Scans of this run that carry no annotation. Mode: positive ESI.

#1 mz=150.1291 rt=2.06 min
89.0552:6 90.9508:5 109.0989:5 116.9689:5 118.9619:6 125.9693:5 130.0493:7 134.0952:5 135.1112:6 150.1274:100

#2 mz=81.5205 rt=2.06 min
79.0189:100 79.1684:18

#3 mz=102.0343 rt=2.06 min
79.0194:50 80.0207:22 82.0180:12 88.0240:100 89.0252:33 91.0269:66 93.8876:18 97.0287:52 100.0305:27

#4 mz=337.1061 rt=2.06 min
145.0498:28 166.0570:29 169.0737:26 223.0960:34 225.0234:26 252.1568:30 282.8791:25 306.1089:28 312.0570:28 337.1038:100

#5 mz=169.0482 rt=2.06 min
99.0437:51 111.0093:38 125.0619:35 129.0436:31 136.0507:41 138.0441:38 148.0445:39 149.0536:41 160.0566:41 169.0501:100

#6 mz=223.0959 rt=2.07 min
117.0676:6 159.9714:6 163.0419:6 180.0663:6 183.0607:6 194.9847:6 202.0847:7 211.9371:7 216.9909:6 223.0935:100

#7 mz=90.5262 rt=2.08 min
78.9206:16 79.0185:71 79.8783:21 88.0084:34 88.0237:100

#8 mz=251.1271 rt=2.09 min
116.9646:45 137.0800:45 156.0289:51 163.1003:44 163.9861:42 193.0848:68 198.1208:40 229.1440:42 242.0832:45 251.1247:100

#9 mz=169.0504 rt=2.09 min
85.9648:27 99.0357:40 107.0444:31 125.0240:29 131.9765:31 139.0701:26 141.0573:54 150.0124:31 167.0509:28 169.0472:100

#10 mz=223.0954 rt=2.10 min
121.0702:5 162.9377:5 167.0638:6 173.0300:6 175.9929:5 181.0478:5 205.0492:5 205.0777:5 213.0616:5 223.0942:100

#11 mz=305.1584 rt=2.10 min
137.0609:37 159.0515:18 185.0869:23 244.9373:17 265.0678:17 265.1280:17 275.0279:20 281.9024:17 294.1284:21 305.1553:100

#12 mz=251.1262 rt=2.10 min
123.0800:32 130.9883:18 133.9639:21 137.0683:19 191.0640:19 206.0421:21 220.0741:22 229.0898:20 230.0607:22 251.1261:100

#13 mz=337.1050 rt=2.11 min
127.1088:40 145.0546:52 223.0997:95 247.1568:40 247.9867:40 264.0468:40 271.0488:43 281.0243:42 300.0318:44 337.1046:100

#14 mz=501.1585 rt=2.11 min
185.1004:40 228.9482:32 269.0865:42 299.1517:40 301.0945:38 331.1202:34 346.1532:40 389.2588:42 486.1451:33 501.1534:100

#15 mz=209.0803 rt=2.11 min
105.0360:41 109.1009:37 125.9854:100 126.0430:41 145.1001:41 167.0702:54 173.9842:49 180.0423:51 193.0526:41 205.0406:42

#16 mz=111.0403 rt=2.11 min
79.0161:49 87.0020:62 88.0065:49 88.0237:90 99.0133:100 100.0124:66 100.0356:62 100.0604:12 102.0349:17 111.0382:59

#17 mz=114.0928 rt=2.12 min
97.0671:7 102.9537:16 109.9049:1 110.9715:11 114.0927:100

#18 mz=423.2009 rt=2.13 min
127.0079:12 139.0416:13 165.0497:20 213.1065:12 223.0938:100 224.0955:19 225.1075:32 235.1022:12 291.0831:34 328.0060:13

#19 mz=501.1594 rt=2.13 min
138.0628:26 181.0880:22 237.1542:20 265.1054:25 284.1592:21 299.1477:53 301.1016:19 369.1239:23 437.0959:23 501.1530:100

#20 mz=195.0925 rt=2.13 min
89.0590:25 103.0547:26 113.9707:28 139.9870:24 152.0719:27 154.0910:25 174.0578:23 180.1145:25 185.0436:24 195.0905:100

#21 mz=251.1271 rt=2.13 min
107.0836:29 128.9825:33 137.0667:31 162.9708:28 172.0941:31 179.1089:31 190.7863:31 202.0876:35 215.0779:32 251.1279:100

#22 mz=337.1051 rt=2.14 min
87.0848:34 110.0719:26 161.0330:25 191.0695:27 221.0969:25 289.1156:32 315.0454:29 326.0373:36 335.1722:40 337.1036:100

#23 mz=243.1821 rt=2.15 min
81.0692:33 99.0775:43 101.0964:49 102.0913:47 123.1185:75 166.0494:36 169.0091:33 201.0790:37 219.0599:41 243.1798:100

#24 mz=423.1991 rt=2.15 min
139.0421:17 154.8109:17 183.1024:13 223.0605:13 223.0940:100 223.1236:15 225.1088:29 243.0909:14 252.1222:13 362.0995:16

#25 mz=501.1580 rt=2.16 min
204.1072:15 213.0950:18 293.0511:17 299.1460:30 301.1452:17 355.2885:16 357.1178:16 361.0399:15 496.1664:15 501.1548:100

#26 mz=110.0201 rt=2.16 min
79.0201:75 87.0032:100 88.0235:76 91.0306:31 96.9397:48 98.0126:62 98.9566:39 99.0144:79 99.9709:45 106.0113:67

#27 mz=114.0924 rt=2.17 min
79.0180:15 97.0671:38 108.9598:14 114.0942:100

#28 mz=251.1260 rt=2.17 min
105.0341:17 109.0075:15 149.0245:21 156.0242:15 172.9255:16 178.9972:16 181.0534:19 231.0522:15 235.0932:20 251.1253:100

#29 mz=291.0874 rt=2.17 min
108.0435:27 123.0431:63 139.0408:100 140.0483:47 147.0453:32 189.0941:23 207.0695:29 212.1432:22 226.1595:27 245.0590:24

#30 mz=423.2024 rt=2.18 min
223.0939:100 223.1288:18 224.0949:25 225.1069:26 291.0877:57 292.0857:21 300.0977:17 324.0927:16 342.3355:17 421.1910:20

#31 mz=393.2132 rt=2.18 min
121.0265:22 149.0245:21 168.0351:23 179.0372:22 207.0663:21 255.0538:24 303.0875:27 305.2184:22 375.2035:22 393.2096:100

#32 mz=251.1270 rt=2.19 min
154.9868:11 179.1197:13 183.0700:10 183.0970:11 191.0723:11 227.0642:17 228.0189:9 233.1078:9 244.0382:10 251.1242:100

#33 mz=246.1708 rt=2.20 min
98.9745:82 113.9602:81 124.0823:75 132.0294:78 153.0701:87 187.1016:100 199.1252:79 211.1327:97 226.0757:88 230.1455:90

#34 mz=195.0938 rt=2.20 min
123.0426:72 123.0823:100 135.0465:93 136.0707:74 138.0683:80 149.0853:77 151.0454:98 151.1212:26 167.0716:70 185.0546:70

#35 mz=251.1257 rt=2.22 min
117.9439:14 138.0675:12 186.0359:13 195.0376:14 205.1405:13 214.1479:12 233.1168:12 241.0595:12 244.0972:12 251.1241:100

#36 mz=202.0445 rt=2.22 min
115.0953:11 119.0835:9 140.1061:13 158.1167:9 167.1127:9 175.0294:13 183.1004:14 192.0805:9 195.9894:9 202.0444:100

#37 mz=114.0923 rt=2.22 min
94.0130:15 114.0924:100

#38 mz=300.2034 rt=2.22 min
89.0609:27 137.0599:27 156.0862:28 224.1079:27 228.1210:30 246.0444:27 248.1498:27 278.0663:30 283.1768:100 284.1765:39

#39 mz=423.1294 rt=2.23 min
139.0368:54 223.0947:41 243.0318:28 265.0148:30 291.0844:100 292.0962:52 332.2222:29 357.0499:28 379.0782:30 385.2525:29

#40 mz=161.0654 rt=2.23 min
102.9679:26 117.9763:21 125.9895:20 130.0471:21 139.0537:27 143.0006:22 146.0415:28 147.0485:23 151.0502:24 161.0635:100

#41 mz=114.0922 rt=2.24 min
113.0673:10 113.0970:11 113.9647:18 114.0911:100 114.1173:11

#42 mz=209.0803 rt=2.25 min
98.9625:58 99.0496:57 99.0773:53 123.1308:56 125.9858:53 137.0264:57 153.0912:100 193.0470:56 193.1189:79 209.0773:87

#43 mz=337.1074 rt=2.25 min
137.0590:27 153.0921:32 223.0929:26 238.9566:30 239.1012:33 265.1183:30 273.0742:28 291.1053:27 335.0976:26 337.1036:100

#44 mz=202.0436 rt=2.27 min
93.0698:6 107.0836:6 112.1123:7 123.0841:6 140.1062:23 158.1192:8 160.9842:6 175.0346:9 183.1021:11 202.0439:100

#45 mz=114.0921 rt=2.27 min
86.0608:10 91.9672:5 114.0924:100

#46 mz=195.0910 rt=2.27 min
92.9988:15 113.0674:14 138.0648:24 154.0564:17 154.1256:14 165.0224:15 174.0341:18 184.0433:16 186.0684:15 195.0879:100

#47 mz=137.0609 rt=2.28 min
108.8641:2 120.0410:15 121.0615:5 125.0284:14 134.0583:17 137.0597:100

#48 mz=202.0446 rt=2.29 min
95.0837:5 129.0188:5 140.1074:10 141.1125:7 158.1156:8 159.1169:5 167.0707:6 175.0326:7 180.0772:5 202.0444:100

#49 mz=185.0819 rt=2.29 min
125.0575:27 127.9765:24 148.0857:27 153.0542:45 154.0758:49 167.0755:28 169.0949:53 170.0584:26 183.0350:26 185.0781:100

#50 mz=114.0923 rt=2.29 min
90.9490:7 99.0101:8 114.0927:100

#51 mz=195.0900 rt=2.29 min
129.0889:8 138.0681:13 139.0913:10 144.0020:9 173.0825:8 174.0458:9 186.0766:9 186.8947:11 192.0392:8 195.0889:100

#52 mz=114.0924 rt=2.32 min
97.0613:11 101.0184:14 114.0930:100

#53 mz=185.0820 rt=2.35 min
97.1044:26 113.0399:29 114.0579:26 117.9807:39 135.0442:25 153.0572:62 154.0624:32 155.0735:25 162.0534:34 185.0818:100

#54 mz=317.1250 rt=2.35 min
165.0558:28 185.0802:27 192.0768:28 194.0580:25 197.0812:50 209.0787:100 222.0895:25 227.0920:29 281.1032:56 299.1078:29

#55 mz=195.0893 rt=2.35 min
83.0505:25 118.0369:24 137.0195:24 137.0801:19 151.0405:21 155.0676:22 172.0655:24 174.0710:24 179.0984:23 195.0883:100

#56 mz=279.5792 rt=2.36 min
99.0398:38 137.0615:38 139.0303:37 148.0228:37 170.0560:35 198.0959:37 215.9223:38 223.0601:45 232.0455:38 268.0694:100

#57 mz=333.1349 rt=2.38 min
137.0600:100 149.0584:46 158.0516:30 167.0677:62 173.0745:30 182.0776:35 185.0882:32 211.0747:29 247.0005:31 303.1196:49

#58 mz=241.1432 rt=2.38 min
97.1004:18 138.0651:17 161.1025:15 184.0433:18 210.1245:17 211.0371:17 211.1325:18 220.0919:15 222.0745:19 241.1415:100

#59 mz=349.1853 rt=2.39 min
139.0678:2 153.0561:4 170.0549:2 185.0821:16 186.0894:3 211.0718:2 212.0754:2 327.0911:2 347.1553:2 349.1850:100

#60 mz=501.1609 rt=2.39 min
137.0591:7 241.1386:9 277.0799:6 283.1504:14 300.0596:6 353.0822:6 401.1158:6 453.9697:6 471.1070:6 501.1560:100

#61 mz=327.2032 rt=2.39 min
87.0384:60 89.0571:100 95.0851:60 133.0849:98 177.1149:62 208.0497:82 227.0791:62 238.0715:66 267.0338:61 283.1838:65

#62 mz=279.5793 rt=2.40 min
110.9769:86 185.0773:100 186.0874:57 192.0740:62 219.0657:60 223.0557:60 231.0793:60 263.0947:77 263.1293:71 268.0713:93

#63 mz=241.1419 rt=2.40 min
131.0567:14 143.1106:20 181.1282:13 187.1123:14 194.0993:13 195.0293:16 207.1407:19 220.0919:15 229.0736:18 241.1420:100

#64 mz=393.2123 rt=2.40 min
138.0184:8 149.0260:7 153.0527:7 177.0579:10 209.0800:9 236.0644:8 274.1640:8 278.1559:8 328.1105:8 393.2099:100

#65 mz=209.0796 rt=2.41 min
105.0402:17 124.1178:12 125.9850:11 133.1050:12 153.0873:13 159.0491:14 181.1230:15 195.0822:14 203.0593:12 209.0778:100

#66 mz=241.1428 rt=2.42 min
85.0649:22 95.0483:23 107.0466:21 123.1132:29 127.0349:22 201.0479:23 207.1465:38 229.1743:21 230.0580:24 241.1390:100

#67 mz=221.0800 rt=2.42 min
149.0634:31 161.0634:25 166.0263:27 177.0455:26 178.0612:25 180.9650:25 195.0933:31 210.1044:26 212.0736:31 221.0790:100

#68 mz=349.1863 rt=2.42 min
159.0793:16 176.1014:17 185.0773:24 186.0935:16 217.0703:17 256.1069:15 276.1078:25 307.0709:17 329.0896:15 349.1839:100

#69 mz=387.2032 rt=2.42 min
123.0809:47 149.0512:33 149.0956:48 207.1379:100 208.1433:50 225.1533:41 228.0369:43 244.0351:33 371.2248:77 385.2214:33

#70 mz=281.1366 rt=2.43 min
149.0658:27 154.0689:30 187.1097:32 196.0535:31 239.1076:31 249.0631:27 251.1467:26 258.1717:32 265.1381:28 281.1375:100

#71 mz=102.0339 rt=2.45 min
79.0176:79 88.0237:100 88.1168:11 91.0211:29 93.0872:9 97.0142:25 100.0330:42

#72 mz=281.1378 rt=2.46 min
127.0752:57 141.1006:73 183.0969:53 196.0284:63 213.1908:58 224.0989:53 233.0773:82 251.1119:56 265.0828:56 265.1460:100

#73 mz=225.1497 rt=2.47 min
85.1016:57 115.9617:41 123.1169:100 145.9501:41 155.0695:79 161.0659:49 182.9946:43 183.1077:39 184.0919:38 207.1400:89

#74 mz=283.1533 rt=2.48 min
123.0437:11 129.0526:12 139.0772:10 182.9972:11 217.0643:13 248.9593:10 265.1378:30 267.1494:11 276.0753:12 283.1517:100

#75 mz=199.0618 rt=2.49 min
95.0871:38 117.9396:38 138.0675:31 139.0749:35 140.0474:100 155.0710:31 157.0998:36 159.9690:35 188.1128:32 189.0940:35

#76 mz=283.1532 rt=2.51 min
85.1016:9 167.0382:14 173.0904:14 221.0882:9 242.0784:10 243.1343:9 265.1433:27 268.0959:9 281.1395:13 283.1502:100

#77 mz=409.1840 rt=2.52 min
166.0545:31 205.0893:31 209.0763:34 237.1165:27 250.0755:31 268.0764:54 278.1662:29 367.0508:27 407.1858:55 409.1842:100

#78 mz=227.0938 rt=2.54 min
81.0709:32 127.1179:29 130.0448:29 155.0699:61 167.0710:68 177.0914:30 181.1310:30 200.0502:32 209.1176:41 227.0917:100

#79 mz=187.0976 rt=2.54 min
95.0864:32 123.0805:65 127.0752:35 141.0920:56 151.0779:45 152.0253:32 166.9816:32 169.0854:100 169.1152:57 187.0987:93

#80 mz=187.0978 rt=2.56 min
95.0884:40 123.0791:61 124.0823:37 140.0906:26 151.0738:38 163.9371:51 169.0883:100 169.1229:28 170.1001:25 187.0958:55

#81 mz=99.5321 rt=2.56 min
79.0020:57 82.0901:100 88.0028:94 88.0215:90 97.0086:87 97.0318:97

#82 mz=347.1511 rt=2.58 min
167.0697:52 175.0732:100 211.0760:67 237.0838:62 251.1089:90 276.0424:44 293.1047:48 329.1366:50 329.1822:46 347.1497:93

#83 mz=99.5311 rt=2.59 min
79.0162:27 97.0268:100

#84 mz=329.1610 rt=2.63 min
107.0491:100 137.0568:39 166.0827:23 215.0672:27 268.1115:23 269.0345:23 269.1353:82 270.1396:30 275.1270:26 329.1655:43

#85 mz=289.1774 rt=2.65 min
99.0418:22 154.1200:54 155.1244:34 228.1651:34 229.1492:55 233.1290:25 244.0941:26 246.1705:100 260.1228:22 271.1611:22

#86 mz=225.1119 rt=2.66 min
95.0832:32 99.0470:61 121.0988:33 143.9614:33 151.1134:35 151.1408:36 202.0623:35 202.9742:36 207.1432:58 225.1087:100

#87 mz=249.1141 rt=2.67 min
131.0910:15 139.1148:15 157.0844:28 187.0739:22 188.0883:17 213.1156:21 214.1217:24 228.0640:15 231.1258:52 249.1130:100

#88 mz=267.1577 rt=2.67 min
151.1066:8 159.0836:12 175.1493:8 187.0764:22 193.0998:8 231.0969:9 249.1144:89 249.1797:8 250.1149:19 267.1566:100

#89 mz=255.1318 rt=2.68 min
110.0740:12 139.0726:11 141.0534:13 160.0899:14 174.9834:11 189.0941:11 195.0990:100 237.1390:12 246.0757:11 255.1305:20

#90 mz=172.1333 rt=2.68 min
84.9621:23 95.0877:25 99.0834:29 109.1009:28 132.0050:24 150.0145:47 154.1218:65 155.1060:32 162.0500:25 172.1370:100

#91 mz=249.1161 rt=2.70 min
93.0699:20 121.0659:21 167.1083:20 169.0697:21 191.1009:39 195.1017:20 213.1113:34 231.1203:46 233.0693:21 249.1135:100

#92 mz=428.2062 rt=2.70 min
104.1065:56 172.1360:23 184.0762:100 215.1333:22 219.0972:37 247.0726:22 249.1130:35 251.1304:26 257.1316:34 428.2077:73

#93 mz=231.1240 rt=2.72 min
111.0801:28 157.0853:37 169.0686:19 184.1688:19 185.1155:18 189.0968:23 213.1099:40 218.0742:18 223.0991:18 231.1232:100

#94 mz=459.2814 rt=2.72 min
89.0605:60 103.0770:36 133.0874:100 157.0500:35 177.1118:46 221.1315:53 265.1597:56 271.1192:56 346.1202:40 459.2868:73

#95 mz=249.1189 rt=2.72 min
111.0822:40 157.0855:34 167.1033:31 170.0716:17 191.1054:41 195.1013:21 204.0787:31 213.1124:100 213.1388:19 231.1236:72

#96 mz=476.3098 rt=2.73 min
89.0590:29 97.0710:29 239.1211:37 257.0983:35 267.1508:44 293.1227:31 303.0534:44 381.6517:32 417.2140:31 459.2861:100

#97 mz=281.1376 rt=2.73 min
95.0852:15 127.0394:13 135.1298:19 155.1107:15 205.0266:14 205.0864:16 257.1111:17 265.1444:16 265.1704:14 281.1364:100

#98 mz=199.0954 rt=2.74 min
107.0873:14 108.0890:16 153.0893:17 167.0581:15 176.0566:16 182.9624:12 188.0748:16 189.0477:15 197.1028:13 199.0965:100

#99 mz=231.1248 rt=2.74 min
111.0800:51 153.0209:32 184.1698:53 203.1254:30 213.0399:31 213.1154:49 215.1307:62 218.0773:30 223.0933:44 231.1230:100

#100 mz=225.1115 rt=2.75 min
95.0498:37 99.0450:58 137.0942:50 150.0638:37 188.0584:37 207.1425:100 209.1162:53 209.1540:49 216.0921:58 225.1095:51

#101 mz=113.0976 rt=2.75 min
95.0889:77 95.8845:14 96.0795:84 110.0219:73 113.0962:100

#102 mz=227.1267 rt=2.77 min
123.1202:9 134.1092:8 151.1115:15 182.0778:15 183.1078:8 186.0659:9 186.9571:13 197.0916:17 209.1528:21 227.1266:100

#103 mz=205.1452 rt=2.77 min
97.0650:23 98.0678:7 116.0304:5 123.0818:6 140.0578:6 141.0919:100 142.0939:6 187.1329:32 188.1324:11 195.0781:5

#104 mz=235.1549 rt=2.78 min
95.0833:38 125.0962:37 143.1068:76 161.0660:36 205.0922:35 217.0787:36 217.1071:52 217.1431:100 218.0773:36 219.1046:85

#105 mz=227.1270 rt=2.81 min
93.0681:9 110.0658:10 116.9713:9 164.0760:9 167.1439:9 180.0614:10 182.0829:10 204.9727:16 209.1493:17 227.1267:100

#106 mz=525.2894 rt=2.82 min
151.0376:11 167.0708:11 181.0504:30 219.1027:21 265.1508:10 271.1248:7 283.1524:12 307.1130:7 307.1480:7 525.2879:100

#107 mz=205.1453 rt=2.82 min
75.0083:20 97.0623:44 123.0802:19 141.0898:100 165.0662:19 169.0844:18 186.9597:30 187.1348:45 195.0713:19 205.1434:30

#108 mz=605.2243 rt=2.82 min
268.1639:16 293.1298:17 305.1318:15 349.1522:16 367.1809:18 388.1061:16 445.1777:27 581.2753:17 596.1819:16 605.2179:100

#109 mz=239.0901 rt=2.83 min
109.1012:19 153.0259:22 155.1827:20 167.0770:25 169.0491:21 170.0536:21 181.0482:20 205.0924:18 219.0926:19 239.0901:100

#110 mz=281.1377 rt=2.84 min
91.0573:15 112.0868:15 123.0414:15 159.0795:15 179.1386:16 219.1367:21 225.1183:19 262.1815:18 265.2518:21 281.1363:100

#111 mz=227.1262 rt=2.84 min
108.0912:32 123.0803:35 129.0370:34 133.1030:34 164.8618:35 191.1112:33 209.1547:42 216.1010:44 225.1014:35 227.1289:100

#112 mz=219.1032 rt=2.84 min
109.0617:16 131.0820:24 137.0617:33 163.0702:16 166.0342:17 185.0846:17 189.0901:44 201.1109:20 212.0883:18 219.1018:100

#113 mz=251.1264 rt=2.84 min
125.0999:16 157.0378:17 170.0536:19 175.1179:14 186.0199:17 191.0864:13 205.1465:13 209.0766:21 209.1266:17 251.1261:100

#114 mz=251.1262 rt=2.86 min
99.0438:19 115.9574:19 117.0896:17 171.0359:19 181.0507:20 188.0992:19 198.0399:21 221.0941:20 236.1227:17 251.1272:100

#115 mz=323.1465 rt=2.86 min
102.0652:16 138.1073:18 139.0749:18 174.0684:16 217.1172:18 290.0945:19 296.6736:19 299.0849:17 321.1284:22 323.1456:100

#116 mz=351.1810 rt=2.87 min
147.1162:21 211.0228:25 211.0806:22 223.0634:30 239.1261:24 250.0755:27 281.0947:22 335.1960:22 349.1925:22 351.1759:100

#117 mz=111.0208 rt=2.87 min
78.9968:45 83.0287:5 87.0069:48 88.0225:100 97.0260:42 97.9948:33 98.8676:11 100.1162:11 100.9963:36

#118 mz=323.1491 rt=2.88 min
109.0658:19 167.0743:18 181.0507:20 244.0818:19 270.0573:18 275.0877:18 279.0497:18 290.0913:24 321.1267:49 323.1448:100

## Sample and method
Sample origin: Homo sapiens
MS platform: maXis
Sample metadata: time: 4 months after first collection (Time2); extract: ethanol-water (1:1); material: phone surface swab; method: maXis Impact, ESI positive
Title: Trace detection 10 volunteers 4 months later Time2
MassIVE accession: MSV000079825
